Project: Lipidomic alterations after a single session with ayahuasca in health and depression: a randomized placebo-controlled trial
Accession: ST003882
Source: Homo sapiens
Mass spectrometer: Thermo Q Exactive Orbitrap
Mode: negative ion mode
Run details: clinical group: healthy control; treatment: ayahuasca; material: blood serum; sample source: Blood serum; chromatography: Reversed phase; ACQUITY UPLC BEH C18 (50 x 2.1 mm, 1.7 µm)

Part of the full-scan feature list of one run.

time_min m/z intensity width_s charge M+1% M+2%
8.33 633.4939 1.5e5 5 - - -
8.33 371.1701 1.5e5 6 - - -
8.33 403.2330 1.3e5 9 - - -
8.33 459.2615 1.2e5 4 - - -
8.33 429.2120 1.2e5 4 - - -
8.35 688.3649 2.2e5 12 - - -
8.35 300.0806 1.7e5 15 - - -
8.35 271.2280 1.7e5 28 - - -
8.35 229.1081 1.5e5 7 - - -
8.35 127.0399 1.3e5 20 - - -
8.35 285.2071 1.2e5 4 - - -
8.35 358.9453 1.1e5 6 - - -
8.35 294.8884 1.0e5 8 - - -
8.36 387.2030 1.6e5 9 - - -
8.36 487.2095 1.4e5 13 - - -
8.36 586.3327 1.4e5 13 - - -
8.36 327.2540 1.2e5 14 - - -
8.37 565.3789 1.3e5 7 - - -
8.37 621.2981 1.2e5 10 - - -
8.38 621.2075 2.3e5 44 - - -
8.38 434.9326 1.7e5 29 - - -
8.38 302.9989 1.4e5 37 - - -
8.38 390.9139 9.6e4 8 - - -
8.39 217.0137 3.2e5 14 - - -
8.39 465.0324 3.0e5 5 - - -
8.39 537.4878 2.1e5 19 - - -
8.39 532.2864 1.9e5 4 - - -
8.39 257.2395 1.8e5 24 - - -
8.39 474.8535 1.7e5 9 - - -
8.39 141.0613 1.7e5 44 - - -
8.39 199.1339 1.5e5 26 - - -
8.39 485.2134 1.5e5 9 - - -
8.39 377.0033 1.3e5 4 - - -
8.39 259.1553 1.2e5 11 - - -
8.39 461.2400 1.2e5 7 - - -
8.39 375.2387 1.1e5 7 - - -
8.39 183.0046 1.1e5 8 - - -
8.39 163.0400 1.1e5 9 - - -
8.41 731.4773 1.8e5 20 - - -
8.41 466.0455 1.6e5 14 - - -
8.41 411.3484 1.5e5 16 - - -
8.41 249.1496 1.3e5 17 - - -
8.41 221.9992 1.0e5 8 - - -
8.41 194.9884 9.7e4 12 - - -
8.42 317.1603 1.8e5 15 - - -
8.42 475.2534 1.7e5 6 - - -
8.42 257.1031 1.6e5 44 - - -
8.42 466.5763 1.6e5 16 - - -
8.42 173.0818 1.2e5 14 - - -
8.42 479.3060 1.2e5 17 - - -
8.42 693.3014 1.2e5 9 - - -
8.42 697.3259 1.2e5 5 - - -
8.42 171.0199 8.8e4 8 - - -
8.43 525.2506 2.2e5 4 - - -
8.43 376.2963 1.7e5 7 - - -
8.43 415.2326 1.6e5 19 - - -
8.43 116.0799 1.3e5 41 - - -
8.44 465.2629 4.8e5 7 - - -
8.44 563.2346 3.1e5 5 - - -
8.44 144.1110 2.3e5 43 - - -
8.44 248.0800 1.9e5 29 - - -
8.44 173.1182 1.7e5 8 - - -
8.44 141.0920 1.4e5 12 - - -
8.44 300.0808 1.3e5 8 - - -
8.45 671.2952 1.9e5 7 - - -
8.45 509.3340 1.4e5 6 - - -
8.45 197.9630 1.3e5 6 - - -
8.45 765.2865 1.2e5 10 - - -
8.47 816.5754 1.8e5 7 - - -
8.47 141.0534 1.5e5 10 - - -
8.47 155.1076 1.4e5 6 - - -
8.47 140.9732 1.4e5 8 - - -
8.47 127.9965 1.3e5 23 - - -
8.47 112.0016 9.6e4 7 - - -
8.48 507.2451 2.0e5 6 - - -
8.48 357.1916 1.8e5 16 - - -
8.48 301.1655 1.7e5 6 - - -
8.48 140.9724 1.6e5 52 - - -
8.48 412.9508 1.4e5 7 - - -
8.48 200.1736 1.3e5 17 - - -
8.48 259.1186 1.1e5 12 - - -
8.48 216.0040 1.1e5 4 - - -
8.48 255.9488 1.0e5 8 - - -
8.49 521.2771 3.3e5 67 - - -
8.49 282.2521 1.9e5 25 - - -
8.49 224.9930 1.5e5 17 - - -
8.49 215.1289 1.4e5 9 - - -
8.50 387.0258 3.5e5 43 - - -
8.50 141.0111 3.4e5 27 - - -
8.50 855.5928 2.3e5 9 - - -
8.50 101.0608 1.9e5 42 - - -
8.50 330.8928 1.8e5 30 - - -
8.50 616.2716 1.7e5 7 - - -
8.52 660.5534 1.9e5 35 - - -
8.52 118.9695 1.9e5 33 - - -
8.52 123.9020 1.5e5 17 - - -
8.52 178.0955 1.5e5 7 - - -
8.52 299.1864 1.5e5 29 - - -
8.53 465.0466 3.4e5 9 - - -
8.53 717.4618 2.1e5 12 - - -
8.53 593.5154 1.8e5 12 - - -
8.53 622.2088 1.4e5 7 - - -
8.53 112.9823 1.4e5 7 - - -
8.53 234.9757 1.3e5 18 - - -
8.53 361.1869 1.3e5 9 - - -
8.53 169.0170 1.2e5 10 - - -
8.53 293.8913 1.1e5 6 - - -
8.54 343.1760 1.5e5 9 - - -
8.54 194.9887 1.5e5 12 - - -
8.54 131.0713 1.1e5 9 - - -
8.55 209.0043 1.9e5 17 - - -
8.55 125.0971 1.8e5 23 - - -
8.55 227.0923 1.6e5 7 - - -
8.55 301.0775 1.1e5 9 - - -
8.55 283.1914 1.1e5 7 - - -
8.56 215.0099 2.5e5 85 - - -
8.56 298.1566 1.8e5 35 - - -
8.56 271.2282 1.8e5 19 - - -
8.56 168.0197 1.6e5 11 - - -
8.56 377.0033 1.5e5 4 - - -
8.56 358.9454 1.2e5 12 - - -
8.56 268.9013 1.2e5 6 - - -
8.56 157.0505 1.2e5 22 - - -
8.56 213.0151 9.9e4 4 - - -
8.57 391.3158 3.1e5 23 - - -
8.57 463.2932 2.6e5 35 - - -
8.57 126.9050 2.1e5 70 - - -
8.57 100.9336 2.0e5 28 - - -
8.57 441.0185 1.7e5 12 - - -
8.57 689.3616 1.7e5 4 - - -
8.57 913.5564 1.6e5 9 - - -
8.57 229.1442 1.5e5 6 - - -
8.57 401.1813 1.1e5 6 - - -
8.59 337.2360 4.0e5 41 - - -
8.59 625.2872 2.1e5 8 - - -
8.59 302.9989 2.0e5 4 - - -
8.59 185.0276 2.0e5 25 - - -
8.59 529.2688 1.9e5 14 - - -
8.59 470.3075 1.7e5 5 - - -
8.59 203.0291 1.6e5 16 - - -
8.59 116.4550 9.6e4 9 - - -
8.60 466.3372 4.1e5 19 - - -
8.60 460.3304 2.6e5 25 - - -
8.60 466.3537 2.3e5 8 - - -
8.60 485.2137 2.0e5 11 - - -
8.60 408.2865 2.0e5 14 - - -
8.60 224.0232 1.8e5 33 - - -
8.60 532.2863 1.8e5 4 - - -
8.60 563.2821 1.4e5 7 - - -
8.60 276.9431 1.3e5 9 - - -
8.61 465.5825 3.6e5 18 - - -
8.61 855.5923 3.0e5 17 - - -
8.61 509.3340 1.5e5 6 - - -
8.61 775.6135 1.5e5 13 - - -
8.61 229.1079 1.2e5 9 - - -
8.61 389.2932 9.5e4 3 - - -
8.62 412.8960 2.1e5 20 - - -
8.62 122.0328 1.7e5 20 - - -
8.62 197.9632 1.5e5 5 - - -
8.63 465.2344 1.9e5 4 - - -
8.63 132.8678 1.8e5 27 - - -
8.63 141.0242 1.5e5 9 - - -
8.63 356.9649 1.5e5 11 - - -
8.63 475.2531 1.2e5 9 - - -
8.63 300.0809 1.1e5 4 - - -
8.63 387.2754 1.1e5 6 - - -
8.63 255.1240 1.1e5 12 - - -
8.63 360.0164 9.7e4 4 - - -
8.65 242.1761 2.7e5 21 - - -
8.65 228.0454 2.4e5 30 - - -
8.65 437.0254 1.9e5 11 - - -
8.65 345.1555 1.5e5 50 - - -
8.65 448.2919 1.4e5 7 - - -
8.65 313.2383 1.4e5 7 - - -
8.66 565.2669 2.1e5 5 - - -
8.66 159.9755 2.0e5 30 - - -
8.66 300.2626 1.9e5 9 - - -
8.66 301.0104 1.7e5 15 - - -
8.66 141.0619 1.7e5 46 - - -
8.67 137.0274 4.2e5 54 - - -
8.67 495.3369 3.7e5 77 - - -
8.67 421.3090 3.5e5 4 - - -
8.67 466.0485 1.4e5 6 - - -
8.67 285.1343 1.1e5 8 - - -
8.68 659.5496 4.0e5 21 1 47 -
8.68 835.5350 3.3e5 4 - - -
8.68 548.3140 2.5e5 26 - - -
8.68 187.0975 2.5e5 60 - - -
8.68 446.2605 2.0e5 12 - - -
8.68 431.3369 1.9e5 5 - - -
8.68 341.1955 1.5e5 12 - - -
8.68 155.1076 1.2e5 7 - - -
8.70 466.5816 1.9e5 22 - - -
8.70 663.5284 1.8e5 32 - - -
8.70 315.1810 1.4e5 26 - - -
8.71 391.3053 3.8e5 7 - - -
8.71 211.1339 2.1e5 22 - - -
8.71 116.2039 1.7e5 62 - - -
8.72 531.2848 4.9e5 42 - - -
8.72 423.3842 3.4e5 37 - - -
8.72 793.5683 3.3e5 12 - - -
8.72 547.2950 3.0e5 3 - - -
8.72 369.3013 2.0e5 56 - - -
8.72 592.3207 2.0e5 12 - - -
8.72 319.0336 2.0e5 21 - - -
8.72 425.3643 1.8e5 7 - - -
8.72 331.1761 1.8e5 8 - - -
8.72 126.9872 1.6e5 7 - - -
8.72 231.0872 1.2e5 12 - - -
8.72 257.1030 1.1e5 10 - - -
8.73 492.2466 3.0e5 13 - - -
8.73 525.3093 2.9e5 69 - - -
8.73 581.5148 2.9e5 4 - - -
8.73 374.3012 2.8e5 6 - - -
8.73 731.4771 2.2e5 14 - - -
8.73 495.4424 2.2e5 5 - - -
8.73 694.2480 2.1e5 38 - - -
8.73 466.2651 2.0e5 14 - - -
8.73 116.5792 1.8e5 61 - - -
8.73 545.2272 1.8e5 9 - - -
8.73 116.9285 1.6e5 30 - - -
8.73 243.1600 1.3e5 5 - - -
8.73 137.0245 1.2e5 19 - - -
8.73 341.2332 9.6e4 7 - - -
8.74 595.2755 4.1e5 6 - - -
8.74 542.3001 4.0e5 11 - - -
8.74 217.0136 3.6e5 13 - - -
8.74 415.2329 2.5e5 15 - - -
8.74 270.2522 2.2e5 58 - - -
8.74 203.9906 1.7e5 6 - - -
8.74 449.0991 1.7e5 5 - - -
8.74 200.1736 1.6e5 20 - - -
8.74 390.2953 1.4e5 24 - - -
8.74 566.3796 1.4e5 4 - - -
8.74 157.0505 1.3e5 6 - - -
8.74 403.1958 1.3e5 10 - - -
8.74 289.1291 1.1e5 4 - - -
8.76 515.2809 4.1e5 11 - - -
8.76 463.3279 2.7e5 28 - - -
8.76 603.3065 2.2e5 43 - - -
8.76 473.2815 2.2e5 4 - - -
8.76 846.6224 2.1e5 28 - - -
8.76 794.5690 1.9e5 17 - - -
8.76 336.9099 1.7e5 29 - - -
8.76 411.3482 1.7e5 11 - - -
8.76 621.2619 1.7e5 30 - - -
8.76 112.0016 1.3e5 12 - - -
8.77 509.3583 4.9e5 15 - - -
8.77 297.2800 3.2e5 64 - - -
8.77 588.3071 2.9e5 13 - - -
8.77 203.0297 2.0e5 11 - - -
8.77 371.2078 1.9e5 6 - - -
8.77 647.5110 1.7e5 10 - - -
8.77 326.3149 1.3e5 7 - - -
8.78 285.2072 2.0e5 22 - - -
8.78 227.1653 1.9e5 101 - - -
8.78 408.2864 1.6e5 27 - - -
8.78 361.1867 1.6e5 9 - - -
8.78 301.0777 1.3e5 4 - - -
8.79 580.3389 4.3e5 6 - - -
8.79 553.2429 2.1e5 4 - - -
8.79 378.0588 2.1e5 26 - - -
8.79 387.2032 1.9e5 14 - - -
8.79 393.1704 1.8e5 7 - - -
8.79 156.0050 1.2e5 6 - - -
8.80 217.0136 3.6e5 12 - - -
8.80 717.4622 2.0e5 15 - - -
8.80 345.1555 1.9e5 30 - - -
8.80 302.9989 1.7e5 9 - - -
8.80 283.1917 1.6e5 19 - - -
8.80 509.3339 1.6e5 11 - - -
8.82 417.3405 3.6e5 34 - - -
8.82 495.3463 2.4e5 5 - - -
8.82 431.2279 2.0e5 46 - - -
8.82 517.3010 2.0e5 12 - - -
8.82 336.9642 1.9e5 30 - - -
8.82 203.0293 1.9e5 11 - - -
8.83 643.3562 1.9e5 14 - - -
8.83 691.3379 1.9e5 9 - - -
8.83 259.1188 1.6e5 9 - - -
8.83 438.2771 1.4e5 5 - - -
8.84 116.3283 2.8e5 60 - - -
8.84 199.0975 2.6e5 18 - - -
8.84 304.9641 2.3e5 44 - - -
8.84 259.1552 2.0e5 37 - - -
8.84 693.3016 1.9e5 11 - - -
8.84 581.5147 1.7e5 4 - - -
8.84 217.1078 1.6e5 17 - - -
8.84 605.2512 1.6e5 4 - - -
8.84 485.2137 1.5e5 4 - - -
8.84 341.2702 1.3e5 5 - - -
8.84 294.1790 1.3e5 5 - - -
8.84 399.2024 8.7e4 9 - - -
8.85 495.3174 2.3e5 9 - - -
8.85 466.0423 2.0e5 41 - - -
8.85 543.3208 1.6e5 37 - - -
8.85 196.9943 1.5e5 38 - - -
8.85 116.4532 1.5e5 71 - - -
8.85 328.9589 1.3e5 8 - - -
8.86 256.9460 1.5e5 10 - - -
8.86 333.1552 1.3e5 8 - - -
8.86 393.2672 1.2e5 7 - - -
8.88 497.3161 3.0e5 5 - - -
8.88 377.0034 2.0e5 17 - - -
8.88 425.3644 1.9e5 5 - - -
8.88 341.1961 1.5e5 12 - - -
8.88 327.2538 1.3e5 7 - - -
8.89 173.1181 1.5e5 9 - - -
8.89 245.1031 1.3e5 8 - - -
8.90 676.2921 2.5e5 45 - - -
8.90 285.2706 2.3e5 13 - - -
8.90 637.3055 2.2e5 17 - - -
8.90 264.9462 1.6e5 22 - - -
8.90 520.3515 1.6e5 5 - - -
8.90 366.2704 1.6e5 26 - - -
8.91 465.0410 4.9e5 10 - - -
8.91 671.2964 3.0e5 20 - - -
8.91 586.3340 2.4e5 51 - - -
8.91 625.2868 2.4e5 6 - - -
8.91 597.2180 2.0e5 25 - - -
8.91 529.2693 1.6e5 16 - - -
8.91 216.9190 1.6e5 19 - - -
8.91 231.0874 1.3e5 3 - - -
8.91 229.0448 1.2e5 5 - - -
8.93 441.0184 2.1e5 12 - - -
8.93 360.0167 1.5e5 10 - - -
8.93 197.3092 1.5e5 9 - - -
8.93 336.9097 1.5e5 9 - - -
8.94 141.0111 3.4e5 14 - - -
8.95 465.3611 3.9e5 51 - - -
8.95 544.2309 3.4e5 14 - - -
8.95 487.2897 3.1e5 69 - - -
8.95 484.2645 2.9e5 56 - - -
8.95 565.2676 2.4e5 10 - - -
8.95 203.0292 2.1e5 11 - - -
8.95 449.0992 1.8e5 8 - - -
8.95 393.1707 1.7e5 5 - - -
8.95 116.0799 1.6e5 20 - - -
8.95 359.2080 1.6e5 17 - - -
8.95 223.0279 1.3e5 7 - - -
8.95 229.1079 1.2e5 6 - - -
8.96 519.3490 3.7e5 9 - - -
8.96 325.3112 3.5e5 38 - - -
8.96 548.2975 3.4e5 19 - - -
8.96 331.1764 1.8e5 6 - - -
8.96 301.0108 1.7e5 8 - - -
8.96 567.2242 1.6e5 12 - - -
8.96 282.2523 1.6e5 5 - - -
8.96 229.1443 1.3e5 11 - - -
8.96 225.1132 1.2e5 9 - - -
8.96 173.0454 1.0e5 9 - - -
8.97 621.2076 2.2e5 7 - - -
8.97 234.1579 2.1e5 92 - - -
8.97 217.0883 1.8e5 95 - - -
8.97 148.9700 1.6e5 9 - - -
8.97 317.1968 1.6e5 22 - - -
8.97 123.9020 1.5e5 7 - - -
8.97 127.9965 1.3e5 5 - - -
8.97 358.9457 1.2e5 9 - - -
8.98 495.3178 2.2e5 13 - - -
8.98 217.1081 2.1e5 11 - - -
8.98 840.5757 1.6e5 6 - - -
8.98 431.0301 1.5e5 7 - - -
8.98 298.2466 1.4e5 7 - - -
9.00 887.5654 3.7e5 4 - - -
9.00 628.3423 2.0e5 6 - - -
9.00 364.9855 1.9e5 45 - - -
9.00 647.5117 1.9e5 5 - - -
9.00 241.1445 1.8e5 35 - - -
9.00 496.3408 1.8e5 6 - - -
9.00 407.2661 1.5e5 11 - - -
9.00 137.0245 1.3e5 4 - - -
9.00 411.3483 1.2e5 8 - - -
9.01 454.2914 3.8e5 9 - - -
9.01 274.9621 2.2e5 21 - - -
9.01 141.0615 1.6e5 40 - - -
9.01 176.9810 1.5e5 5 - - -
9.01 371.1704 1.4e5 12 - - -
9.01 168.0301 1.3e5 12 - - -
9.01 415.2326 1.1e5 3 - - -
9.02 563.2750 3.3e5 19 1 42 -
9.02 604.2526 3.2e5 19 - - -
9.02 731.4773 2.6e5 9 - - -
9.02 466.2651 2.2e5 14 - - -
9.02 285.2073 2.0e5 11 - - -
9.02 846.6221 1.6e5 9 - - -
9.02 200.9451 1.1e5 4 - - -
9.03 389.1818 1.5e5 13 - - -
9.03 224.0233 1.3e5 4 - - -
9.05 602.3098 4.5e5 62 - - -
9.05 141.0115 3.1e5 22 - - -
9.05 329.1604 2.0e5 13 - - -
9.05 116.9285 1.5e5 12 - - -
9.06 217.0122 3.7e5 48 - - -
9.06 637.3053 2.6e5 9 - - -
9.06 588.3068 1.6e5 9 - - -
9.06 353.3422 1.4e5 8 - - -
9.07 367.3583 3.1e5 24 - - -
9.07 178.0953 1.5e5 8 - - -
9.08 141.0220 3.2e5 8 - - -
